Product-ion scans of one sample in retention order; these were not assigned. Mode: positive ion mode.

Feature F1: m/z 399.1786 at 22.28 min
above 70% of base peak: [399.180]
10-30%: [193.082 / 219.136 / 90.977 / 86.095 / 259.117 / 129.986 / 223.093 / 358.202 / 142.939]
below 10%: [116.927 / 133.982 / 283.258 / 194.929 / 262.911 / 310.307 / 255.060 / 310.268]

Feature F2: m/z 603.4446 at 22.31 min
above 70% of base peak: [603.445]
below 10%: [265.965 / 262.924 / 131.048 / 101.057 / 209.112 / 89.061 / 399.168 / 593.187 / 327.252 / 465.962 / 450.364 / 489.071 / 278.178 / 128.145 / 60.081 / 330.904 / 283.886]

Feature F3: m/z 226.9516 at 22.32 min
above 70% of base peak: [90.977]
30-70%: [188.144]
10-30%: [154.085 / 102.962 / 99.970 / 91.981 / 151.136 / 141.054 / 84.044]
below 10%: [106.056 / 78.983 / 112.969 / 91.013 / 154.141 / 91.027 / 188.215 / 102.993 / 141.087]

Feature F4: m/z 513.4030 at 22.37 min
above 70% of base peak: [513.409]
10-30%: [327.252 / 85.102 / 90.977 / 355.280 / 208.141 / 127.110]
below 10%: [308.912 / 487.319 / 110.071 / 74.068 / 455.307 / 440.802 / 234.116 / 125.019 / 261.145 / 135.042 / 80.946]

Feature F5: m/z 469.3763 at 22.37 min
above 70% of base peak: [111.114 / 95.083 / 279.153]
30-70%: [401.180 / 265.143 / 265.960 / 339.249 / 90.974 / 444.343 / 129.053 / 358.308 / 220.931 / 429.277 / 333.950 / 300.089 / 158.963]
10-30%: [445.039 / 225.917]

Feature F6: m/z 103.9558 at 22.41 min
above 70% of base peak: [91.041]
10-30%: [77.036 / 92.393]
below 10%: [77.062]

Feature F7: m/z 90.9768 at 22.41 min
above 70% of base peak: [61.925]
30-70%: [60.148]
10-30%: [60.708]

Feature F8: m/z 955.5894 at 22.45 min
above 70% of base peak: [955.591]
below 10%: [947.228 / 226.950 / 727.512 / 401.255 / 685.796 / 90.974 / 685.828 / 286.184 / 684.714 / 887.941 / 563.357 / 369.197 / 734.758 / 548.823 / 373.233 / 579.425 / 464.850]

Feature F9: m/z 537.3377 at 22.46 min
above 70% of base peak: [281.048]
30-70%: [510.323 / 99.044 / 115.076 / 172.979 / 254.245 / 80.946 / 73.045]
10-30%: [75.042 / 271.183 / 468.828 / 283.265 / 481.252 / 309.206 / 222.147 / 331.143 / 379.218 / 505.383]

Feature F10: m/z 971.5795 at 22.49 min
above 70% of base peak: [971.579]
below 10%: [199.197 / 441.389 / 528.878 / 881.559 / 308.198 / 925.844 / 928.417 / 761.051 / 232.892 / 747.501 / 861.524 / 841.724 / 836.761 / 767.755 / 451.337 / 835.680 / 837.183]

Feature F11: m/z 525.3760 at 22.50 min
above 70% of base peak: [525.375]
below 10%: [311.161 / 71.084 / 390.026 / 320.804 / 391.286 / 198.049 / 302.278 / 373.163 / 281.205 / 85.099 / 330.906 / 286.848 / 106.950 / 74.059 / 384.315 / 275.161 / 397.840]

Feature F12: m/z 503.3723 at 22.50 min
above 70% of base peak: [503.370]
30-70%: [471.342]
10-30%: [301.935 / 301.210 / 235.125 / 447.269 / 444.721 / 416.769 / 147.064 / 215.952 / 367.177 / 439.318 / 331.178 / 473.101 / 391.822 / 472.347]
below 10%: [376.815 / 391.033]

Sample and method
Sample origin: Homo sapiens
MS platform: 6540 Q-TOF LC/MS
Sample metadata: treatment: unstimulated control; time: 16 h; material: MAIT cells (CD161+ TCR Va7.2+), intracellular extract
Data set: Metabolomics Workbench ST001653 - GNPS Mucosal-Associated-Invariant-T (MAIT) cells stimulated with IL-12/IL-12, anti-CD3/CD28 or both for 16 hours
